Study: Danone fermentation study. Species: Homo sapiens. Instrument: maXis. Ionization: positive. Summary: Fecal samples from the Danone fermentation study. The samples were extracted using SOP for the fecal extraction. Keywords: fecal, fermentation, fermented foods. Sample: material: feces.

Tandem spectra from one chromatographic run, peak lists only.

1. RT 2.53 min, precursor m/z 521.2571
175.0365;7
193.0512;7
265.1371;15
267.1582;16
281.1302;7
329.1035;7
337.1032;26
338.1038;13
498.4951;8
521.2604;100

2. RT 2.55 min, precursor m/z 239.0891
77.0372;5
105.0366;7
125.0172;5
149.0041;5
160.0466;5
163.0794;8
200.1148;5
217.0746;8
235.0815;9
239.0897;100

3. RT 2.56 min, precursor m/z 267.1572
131.0883;6
159.0807;10
187.0773;11
189.0936;6
204.0839;8
219.0992;8
249.1129;100
250.1154;18
265.1336;7
267.1543;80

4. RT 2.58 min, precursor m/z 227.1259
126.0571;8
143.0585;10
166.1391;11
170.1315;8
181.0505;8
193.0848;8
209.1554;9
211.0966;14
215.0153;8
227.1241;100

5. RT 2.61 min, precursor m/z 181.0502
85.0278;7
95.0475;6
99.0165;6
123.0712;9
125.0627;9
139.0226;7
151.0238;5
157.0639;9
158.0500;4
181.0518;100

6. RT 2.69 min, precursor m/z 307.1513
151.0985;7
171.0742;7
175.1411;8
212.0048;7
235.0751;7
250.1179;11
283.0620;7
298.6796;8
305.1501;23
307.1543;100

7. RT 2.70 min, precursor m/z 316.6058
105.0329;12
149.0601;100
150.0618;16
151.0652;5
167.0748;3
177.0046;3
249.1126;7
296.0927;4
305.0992;7
314.1041;6

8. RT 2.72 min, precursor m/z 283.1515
123.0434;44
165.0056;10
167.0619;13
171.0629;12
181.0507;44
219.0272;11
225.1058;12
267.1175;13
279.0601;17
283.1524;100

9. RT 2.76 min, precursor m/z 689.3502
181.0491;21
215.1400;25
267.1562;100
268.1618;20
312.1909;57
431.1909;13
685.2073;15
686.2122;33
687.3660;14
689.3578;30

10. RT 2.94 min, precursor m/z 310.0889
85.0630;27
105.0334;40
112.0405;25
133.0650;61
181.0437;26
187.0470;29
189.0491;27
217.0923;94
259.0969;29
308.1533;100

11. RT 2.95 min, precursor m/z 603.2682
181.0498;9
209.0482;4
227.0598;12
245.0696;31
246.0720;4
263.0800;36
264.0825;4
415.1633;100
416.1692;24
433.1764;5

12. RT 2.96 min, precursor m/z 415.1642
163.0412;5
171.0290;5
205.0870;6
209.0475;17
227.0598;15
245.0683;54
246.0742;6
263.0798;68
264.0853;12
415.1635;100

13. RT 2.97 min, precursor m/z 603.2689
181.0470;15
227.0611;14
245.0706;46
246.0777;6
263.0800;58
323.1508;5
415.1628;100
416.1691;15
417.1679;13
433.1773;7

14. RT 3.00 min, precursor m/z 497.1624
107.0490;90
158.9972;17
181.0507;36
187.1132;21
268.0966;37
281.1545;47
282.1553;28
299.1642;21
317.1748;18
497.1651;100

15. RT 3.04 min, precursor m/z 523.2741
129.0537;9
181.0482;11
217.1043;11
283.1550;20
337.1024;17
507.4833;12
520.2658;31
520.7673;22
521.2596;22
523.2728;100

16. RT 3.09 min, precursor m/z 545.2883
89.0595;13
133.0840;29
233.0777;12
337.1040;100
338.1043;14
534.7932;26
542.2799;30
542.7716;29
543.2872;17
545.2857;98

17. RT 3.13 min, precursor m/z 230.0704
105.0332;44
149.0597;13
150.0650;8
163.0275;7
179.0028;13
197.0128;22
207.0526;5
215.0234;27
225.0661;7
230.0710;100

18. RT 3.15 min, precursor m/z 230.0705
105.0328;56
149.0594;21
160.9925;9
163.0273;10
179.0023;8
197.0121;16
207.0549;9
215.0238;25
225.0650;9
230.0698;100

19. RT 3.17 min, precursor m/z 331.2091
105.0357;4
149.0591;70
150.0638;4
179.0060;3
206.1083;3
230.0660;4
309.1299;3
313.1711;4
329.1975;7
331.2085;100

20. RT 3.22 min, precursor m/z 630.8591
87.0433;23
89.0606;51
133.0856;41
181.0482;14
233.0733;13
261.1319;14
503.2435;16
611.3604;22
622.3524;100
622.8580;35

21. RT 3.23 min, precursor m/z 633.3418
89.0599;9
133.0850;17
622.3483;18
622.8501;8
623.3483;7
630.2506;5
630.3325;35
630.8399;14
631.3339;13
633.3381;100

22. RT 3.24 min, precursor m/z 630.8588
89.0599;42
133.0843;78
189.0425;21
283.1745;24
393.2103;20
437.2387;29
481.2618;23
622.3516;100
622.8536;72
623.3608;31

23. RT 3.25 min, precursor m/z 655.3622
89.0589;13
337.1072;35
338.1080;42
339.1081;11
644.3655;24
644.8632;10
652.3436;46
652.8459;23
653.3726;8
655.3549;100

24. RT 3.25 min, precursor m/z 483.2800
89.0589;84
133.0849;100
144.0789;28
166.0895;28
177.1119;47
188.1033;53
199.1266;34
221.1435;27
232.1274;25
480.2634;21

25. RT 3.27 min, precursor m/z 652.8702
89.0587;4
133.0850;4
287.1546;3
337.1059;100
338.1082;18
349.1869;3
437.2336;3
633.3627;3
644.3569;8
644.8589;6

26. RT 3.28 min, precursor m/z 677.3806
133.0856;14
337.1090;31
365.1398;44
366.1372;16
666.3726;16
666.8773;15
674.3611;43
674.8594;56
675.3521;18
677.3718;100

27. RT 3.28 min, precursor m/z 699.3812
89.0621;9
161.0671;8
387.1124;7
688.8873;11
696.3701;28
696.8391;7
696.8820;21
697.3785;12
697.8719;15
699.3813;100

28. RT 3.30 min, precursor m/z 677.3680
89.0582;7
133.0854;13
337.1041;27
365.1391;30
666.3642;13
666.8791;10
674.3521;17
674.8749;25
675.3745;14
677.3658;100

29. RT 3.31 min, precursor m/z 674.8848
87.0450;24
89.0594;60
133.0851;66
181.0481;77
337.1072;52
343.1063;24
365.1342;100
666.3822;22
666.8753;62
674.8868;58

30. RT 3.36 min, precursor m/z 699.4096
89.0596;100
133.0850;59
283.1776;21
327.1973;21
337.1034;25
688.3887;22
688.8893;20
696.3595;20
696.8907;38
697.2417;30

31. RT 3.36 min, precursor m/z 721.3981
181.0491;33
305.1584;9
331.1549;13
710.4031;14
710.9062;15
718.3945;9
718.9203;19
719.3678;8
719.4087;16
721.3893;100

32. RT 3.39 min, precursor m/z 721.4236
89.0610;100
133.0874;71
137.0624;42
177.1132;32
181.0516;37
405.1898;28
420.2580;28
710.9053;48
718.3917;52
718.9184;72

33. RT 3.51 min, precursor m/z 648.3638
133.0869;3
149.0613;5
333.1690;3
335.1781;3
337.1036;100
338.1064;11
637.3780;4
645.8847;6
646.3908;5
648.3643;21

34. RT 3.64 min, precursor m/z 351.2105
105.0330;2
184.0739;2
199.1750;2
211.1330;4
233.0645;4
267.0551;2
305.1729;2
315.0853;3
349.1982;21
351.2130;100

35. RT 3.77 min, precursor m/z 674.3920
149.0622;10
163.0736;8
255.0875;6
337.1091;28
365.1381;39
424.2226;11
425.2224;7
452.1788;7
549.3068;13
674.3890;100

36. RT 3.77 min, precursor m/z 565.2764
125.0957;4
133.0314;3
249.1331;3
251.1621;11
323.1926;3
335.1698;3
337.1039;100
338.1085;13
563.3665;4
563.5344;3

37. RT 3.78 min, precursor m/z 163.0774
105.0335;100
126.0439;6
137.0548;5
138.0526;7
139.9860;13
145.0990;5
163.0739;96

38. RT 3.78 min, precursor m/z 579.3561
133.0860;37
155.1029;15
261.1078;25
267.1600;20
337.1068;100
338.1097;88
349.1733;13
365.1332;21
465.2823;17
577.3230;15

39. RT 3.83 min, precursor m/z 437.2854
195.0816;6
212.1955;5
249.0614;5
327.9266;5
347.1404;5
416.7378;7
417.0890;9
435.2369;25
435.2781;17
437.2849;100

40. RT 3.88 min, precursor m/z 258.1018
105.0321;20
106.0362;7
160.9934;4
163.0747;24
164.0790;23
179.0019;11
183.0339;4
197.0122;22
215.0231;22
258.1021;100

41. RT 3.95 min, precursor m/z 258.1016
105.0343;13
163.0763;22
164.0796;15
179.0019;25
197.0110;36
197.0847;24
206.0882;11
215.0227;54
240.1318;7
258.1024;100

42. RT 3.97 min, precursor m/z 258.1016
105.0331;22
163.0752;22
164.0780;22
179.0015;23
197.0128;27
197.0831;36
206.0886;18
215.0233;48
240.1310;9
258.1014;100

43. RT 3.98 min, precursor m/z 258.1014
105.0330;15
117.0910;13
163.0756;27
164.0777;26
179.0047;13
197.0119;21
197.0832;17
215.0237;29
240.1313;9
258.1015;100

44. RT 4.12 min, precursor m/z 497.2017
143.1128;5
259.0948;100
260.0987;11
261.1069;52
275.0453;6
377.1554;7
459.2202;6
495.2520;13
495.3295;6
497.1983;32

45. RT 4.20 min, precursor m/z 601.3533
107.0489;37
108.0535;3
133.0651;5
147.0821;4
189.1264;14
190.1317;6
283.1689;100
284.1718;24
285.1778;6
365.1344;10

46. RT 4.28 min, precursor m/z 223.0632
144.0620;9
165.0725;9
184.0734;11
191.0023;15
193.0907;9
199.0623;11
207.0354;32
209.0118;34
213.9767;9
223.0649;100

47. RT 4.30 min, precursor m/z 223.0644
105.0322;19
125.0973;23
138.0876;16
191.1125;15
194.0061;19
194.0842;15
202.0988;19
207.1400;17
209.0095;21
223.0640;100

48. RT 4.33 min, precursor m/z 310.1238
100.0222;41
116.0163;17
118.0320;32
166.9566;100
173.1201;9
184.9670;16
198.0033;13
223.0176;14
293.2088;11
310.1227;21

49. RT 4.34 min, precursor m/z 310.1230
100.0198;35
116.0153;51
118.0319;36
166.9556;100
184.9665;13
197.9969;11
223.0192;13
254.0614;28
279.0791;15
310.1218;41

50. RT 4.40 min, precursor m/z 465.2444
148.0403;11
249.1118;21
260.0824;16
281.1510;12
318.1385;69
348.2119;13
349.1978;11
463.2498;23
463.2880;18
465.2478;100

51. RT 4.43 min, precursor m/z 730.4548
177.0588;9
183.1230;9
265.1273;9
479.2626;9
480.2762;16
605.3596;21
605.3981;14
606.3707;10
627.1996;9
730.4533;100

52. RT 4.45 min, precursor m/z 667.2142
337.1049;63
337.2040;2
338.1079;6
353.0999;100
354.1036;23
355.1098;3

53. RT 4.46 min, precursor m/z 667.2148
189.1181;2
337.1040;57
338.1093;14
339.1075;2
351.2229;2
353.1005;100
354.1017;22
355.1014;2
365.1330;3
665.4265;3

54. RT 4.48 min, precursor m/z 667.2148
312.2090;8
335.2128;7
337.1068;73
338.1085;9
353.1001;100
354.1087;13
492.7715;8
513.7990;7
665.1326;7
665.3552;8

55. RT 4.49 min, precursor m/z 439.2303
177.1267;7
255.1514;7
267.2090;8
351.0334;8
359.0606;11
434.8384;7
437.1655;8
437.2440;25
437.2942;18
439.2303;100

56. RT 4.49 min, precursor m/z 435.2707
164.1149;5
227.1190;8
248.7560;6
271.1490;6
329.1924;5
377.2571;6
433.2175;11
433.2520;13
433.3236;6
435.2701;100

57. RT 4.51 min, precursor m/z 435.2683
133.1000;7
229.1446;8
245.0910;10
245.1380;8
281.1625;11
399.2391;8
417.2491;10
417.3193;10
433.2588;39
435.2717;100

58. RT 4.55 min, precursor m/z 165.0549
121.0283;23
123.0615;8
124.0131;8
124.0868;16
129.0646;10
138.0256;9
138.0672;8
142.0588;11
158.8406;8
165.0567;100

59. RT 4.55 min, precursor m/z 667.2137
209.1322;6
335.1847;10
335.2190;15
337.1039;100
338.1102;14
353.0993;88
354.0991;17
355.1059;6
609.2525;9
665.3770;6

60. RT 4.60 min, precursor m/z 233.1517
105.0337;31
121.0975;12
124.0297;15
125.0255;14
130.0459;16
151.0267;14
192.1438;13
209.0696;13
213.0816;18
233.1537;100

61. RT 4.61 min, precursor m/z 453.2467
193.1677;11
227.1268;10
262.1955;10
304.2047;15
334.3612;10
414.3072;11
415.3064;18
419.2907;12
451.2766;21
453.2450;100

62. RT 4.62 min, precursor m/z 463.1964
169.1285;6
261.1150;8
309.1674;5
347.1096;22
383.1754;6
420.0466;5
431.6705;5
433.3036;5
461.2221;6
463.1958;100

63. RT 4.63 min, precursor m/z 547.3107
171.1005;14
227.1258;12
337.1043;100
338.1090;27
373.2202;13
387.2003;12
529.3010;13
544.3326;10
545.3406;12
547.3074;13

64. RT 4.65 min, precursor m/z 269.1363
113.0961;16
123.0738;6
155.0522;7
193.0832;6
217.2001;7
249.0367;8
250.1397;7
251.2026;7
267.1545;13
269.1360;100

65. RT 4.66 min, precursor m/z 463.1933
155.1106;6
167.0416;6
233.0804;11
243.0855;6
275.0857;5
347.1114;7
444.2593;6
461.2409;7
461.2795;7
463.1942;100

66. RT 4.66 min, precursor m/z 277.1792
95.0809;6
109.0642;5
169.0734;8
175.0335;6
200.0941;13
201.0642;5
214.0955;7
244.0897;5
251.1515;5
277.1773;100

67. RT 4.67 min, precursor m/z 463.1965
95.0841;6
149.0967;7
261.1099;6
347.1139;9
412.1743;6
443.2625;6
461.2094;6
461.2469;9
461.2860;7
463.1938;100

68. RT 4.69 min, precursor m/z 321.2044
86.0663;8
177.1194;10
186.0651;8
204.0692;13
211.0327;8
215.0224;9
231.1511;9
319.1519;14
319.1875;30
321.2052;100

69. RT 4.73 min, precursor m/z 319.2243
97.0630;6
103.9802;7
127.0342;7
150.0651;11
151.0629;10
179.0336;10
265.0086;7
287.2122;7
317.2109;9
319.2252;100

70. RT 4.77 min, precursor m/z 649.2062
149.0587;2
335.0878;11
335.2213;5
336.0967;4
337.1036;100
337.2287;3
338.1097;16

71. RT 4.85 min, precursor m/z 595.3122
209.0780;7
279.1511;7
337.1033;8
377.1851;5
409.2179;11
575.2778;7
592.3495;10
593.2918;6
593.3421;13
595.3068;100

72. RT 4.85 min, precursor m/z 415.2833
149.0608;15
153.0947;12
169.1312;14
172.1417;15
195.1406;14
319.0838;12
357.2708;51
413.2720;22
413.3336;12
415.2854;100

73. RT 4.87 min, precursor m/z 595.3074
279.1542;14
337.0999;15
408.2282;20
557.2599;22
575.2826;14
576.2737;18
592.4076;27
593.2845;32
593.3313;39
595.3115;100

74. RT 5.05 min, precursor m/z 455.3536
137.1311;11
140.0721;11
146.1063;12
169.0989;11
179.1565;13
239.1637;10
423.2348;11
437.3364;23
453.1854;20
455.3572;100

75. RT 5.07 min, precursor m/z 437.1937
119.0857;8
197.1313;9
221.7585;9
225.1610;13
247.1344;9
371.2021;10
434.2624;10
435.2451;14
435.2726;18
437.1966;100

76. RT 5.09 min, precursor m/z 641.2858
209.0557;13
245.0682;21
263.0807;39
331.1930;15
337.1035;19
453.1878;27
454.1686;12
637.9951;11
638.3679;14
641.2828;100

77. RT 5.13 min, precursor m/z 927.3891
183.1213;8
205.0973;9
263.0804;8
507.2392;8
687.3049;8
807.3315;10
867.3659;29
923.0205;25
924.0228;10
927.3859;100

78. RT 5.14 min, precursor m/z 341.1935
105.0322;45
106.0354;10
125.1005;10
163.0768;62
209.1862;9
227.1821;9
249.1539;10
272.1252;9
339.1127;14
341.1920;100

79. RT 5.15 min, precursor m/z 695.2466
229.1717;7
337.1039;39
337.1586;9
338.1019;8
365.1340;9
381.1327;100
382.1298;18
383.1376;8
384.2293;8
693.3403;9

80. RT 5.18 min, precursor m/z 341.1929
105.0330;12
149.0599;6
161.0636;7
163.0746;85
164.0780;8
269.1422;11
285.1104;6
309.1207;8
339.2556;8
341.1954;100

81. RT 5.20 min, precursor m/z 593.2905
211.0757;21
235.1099;24
337.1051;26
546.4083;23
573.3286;22
575.2783;100
576.2819;32
590.3945;29
591.3192;32
591.3945;43

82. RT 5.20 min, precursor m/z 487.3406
130.0764;7
159.1154;7
175.1481;10
233.1551;15
237.1542;6
251.1641;6
268.1066;6
271.1223;7
485.3018;6
487.3361;100

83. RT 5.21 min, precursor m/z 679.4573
184.0717;7
318.2951;7
335.2219;9
337.1042;79
338.1080;14
363.1245;7
365.1374;100
366.1389;15
677.4653;7
679.4645;100

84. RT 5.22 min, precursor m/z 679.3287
335.2207;6
337.1044;43
338.1132;8
357.2659;8
365.1373;100
366.1364;22
415.2845;21
433.3001;9
677.4510;7
679.3356;55

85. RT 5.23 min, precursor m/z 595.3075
311.1268;14
314.2924;7
381.1335;6
401.2289;6
407.2009;7
483.2538;7
561.3338;6
593.3273;12
593.3737;11
595.3093;100

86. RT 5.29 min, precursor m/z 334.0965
105.0338;11
149.0598;100
150.0631;13
197.0131;2
215.0223;3
334.0973;21

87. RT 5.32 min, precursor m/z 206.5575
105.0328;100
133.0675;8
150.9698;7
155.0183;7
165.1134;14
170.9993;6
178.9994;12
195.0496;28
197.0118;23
204.0518;26

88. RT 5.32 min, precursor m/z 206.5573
77.0387;11
105.0329;100
106.0340;10
150.9828;12
165.1119;16
166.1060;9
179.0002;19
195.0519;34
197.0113;32
204.0564;17

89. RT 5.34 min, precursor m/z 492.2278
105.0337;13
149.0595;25
178.9994;4
215.0224;5
285.0632;5
334.0970;100
335.1003;14
335.1682;6
371.0817;5
475.1080;13

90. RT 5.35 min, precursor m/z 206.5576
105.0325;100
125.0709;11
148.0848;14
149.0088;10
150.9892;9
165.1139;12
179.0004;13
195.0483;24
196.1218;18
197.0154;14

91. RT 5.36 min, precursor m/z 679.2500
149.0558;3
337.0605;3
337.1057;49
338.1101;11
361.2425;3
363.1259;3
365.1350;100
365.1964;3
366.1386;20
677.4537;3

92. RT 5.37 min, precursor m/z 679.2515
149.0586;2
163.0809;2
337.0689;2
337.1048;61
338.0995;5
365.0859;8
365.1353;100
366.1364;24
367.1387;2
677.4468;5

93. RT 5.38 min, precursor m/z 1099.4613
117.0712;6
155.0714;6
181.0998;7
337.1095;6
477.2586;9
679.3190;6
979.4068;11
980.4091;7
1039.4285;10
1099.4595;100

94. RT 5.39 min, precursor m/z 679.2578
149.0614;5
163.0733;2
337.1040;45
338.1086;11
363.1277;3
365.1384;100
366.1409;30
367.1383;4
387.2374;2
677.4426;4

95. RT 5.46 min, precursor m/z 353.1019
139.1649;5
149.0592;6
225.0348;6
233.0785;100
234.0803;14
295.2569;6
305.0622;5
351.2135;7
351.2551;8
353.0998;47

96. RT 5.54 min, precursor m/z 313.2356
105.0327;13
149.0588;100
150.0608;3
189.1093;3
253.1402;5
275.2047;3
276.2072;3
293.2098;36
294.2184;6
313.2343;79

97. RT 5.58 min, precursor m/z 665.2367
149.0648;2
201.1377;2
337.1051;57
338.1067;10
339.1053;3
351.1215;100
352.1238;21
353.1208;4
663.3350;5

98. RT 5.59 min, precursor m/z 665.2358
337.1037;83
338.1073;16
351.1190;100
352.1254;18
353.1274;6

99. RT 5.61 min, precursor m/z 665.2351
337.1060;64
338.1075;14
339.1152;4
351.1199;100
352.1239;18
353.1262;3
663.3364;3
663.4277;3

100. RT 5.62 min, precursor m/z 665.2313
133.0856;7
265.1590;5
329.2010;5
337.1057;68
338.1034;12
351.1198;100
352.1240;11
535.7631;5
663.3383;5
663.4291;14

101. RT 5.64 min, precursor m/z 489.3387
121.1003;6
125.0970;9
149.1207;6
166.0988;5
179.0838;5
288.2576;5
342.1045;5
487.2158;6
487.3365;10
489.3381;100

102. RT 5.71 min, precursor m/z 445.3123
81.0332;5
155.1058;4
174.0572;4
202.1305;4
267.2203;5
279.2307;5
322.1886;4
412.1879;5
443.2678;4
445.3105;100

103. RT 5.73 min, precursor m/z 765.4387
115.0549;11
137.0954;13
291.1937;12
337.1155;16
357.1401;13
449.2642;13
476.9105;12
577.3309;22
763.3979;15
765.4373;100

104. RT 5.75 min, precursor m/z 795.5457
325.9777;7
337.0988;6
351.2174;9
365.1428;14
561.3631;9
583.5916;7
774.5820;6
793.4179;9
793.4650;9
795.5404;100

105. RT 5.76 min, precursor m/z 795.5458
123.0431;8
155.0716;6
338.1062;6
569.1493;6
791.4450;8
791.5838;6
792.4536;11
793.4283;8
793.4717;7
795.5500;100

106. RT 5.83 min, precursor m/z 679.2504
337.1043;100
338.1091;18
339.1100;4
365.1365;55
366.1392;12
676.4035;2

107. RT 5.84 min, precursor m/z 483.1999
177.1129;9
339.2879;36
340.2845;10
348.1244;9
480.2070;10
480.3086;18
481.2059;13
481.2384;13
481.3142;21
483.1991;100

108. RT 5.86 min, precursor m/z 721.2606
163.0752;14
164.0745;6
227.1346;2
365.1376;100
366.1330;15
367.1357;3
379.1163;37
380.1162;19
381.1164;3
718.5508;3

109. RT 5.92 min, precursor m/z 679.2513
335.2216;4
337.1040;59
338.1085;11
365.1357;100
366.1402;24
367.1450;3

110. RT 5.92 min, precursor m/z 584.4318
163.0766;2
242.2847;100
243.2876;21
362.1278;18
363.1235;2
503.1397;3
581.3640;7

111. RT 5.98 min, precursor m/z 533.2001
105.0332;9
163.0746;27
164.0772;4
179.0017;4
301.1065;6
362.1280;100
363.1302;12
399.1100;7
503.1401;13
504.1412;6

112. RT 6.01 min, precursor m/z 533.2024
105.0330;9
163.0757;18
215.0233;3
301.1114;5
362.1291;100
363.1313;12
399.1127;6
503.1385;12
504.1435;5
521.1487;4

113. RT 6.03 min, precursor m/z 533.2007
105.0315;8
163.0757;17
197.0121;5
215.0228;5
301.1129;5
362.1295;100
363.1305;8
399.1145;9
503.1389;12
521.1469;5

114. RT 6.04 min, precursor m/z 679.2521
87.0445;3
89.0589;4
133.0858;8
177.1119;2
221.1373;2
337.1053;29
337.2065;3
338.1067;5
365.1366;100
366.1398;25

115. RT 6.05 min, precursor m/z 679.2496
89.0591;4
133.0842;5
177.1136;4
221.1385;3
337.1047;39
338.1077;8
365.1358;100
366.1376;20
367.1415;4

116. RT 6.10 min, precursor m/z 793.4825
89.0585;8
133.0855;12
144.0759;4
177.1117;7
221.1370;3
265.1660;3
291.2346;4
790.9990;50
791.5005;52
793.4766;100

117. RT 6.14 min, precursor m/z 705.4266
89.0594;6
133.0855;8
177.1125;7
247.2067;4
365.1366;8
694.4371;4
694.9313;3
702.9478;45
703.4476;29
705.4236;100

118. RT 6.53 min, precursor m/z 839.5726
89.0603;1
133.0855;1
177.1132;1
835.6229;3
836.6242;3
837.6282;1
839.5715;100
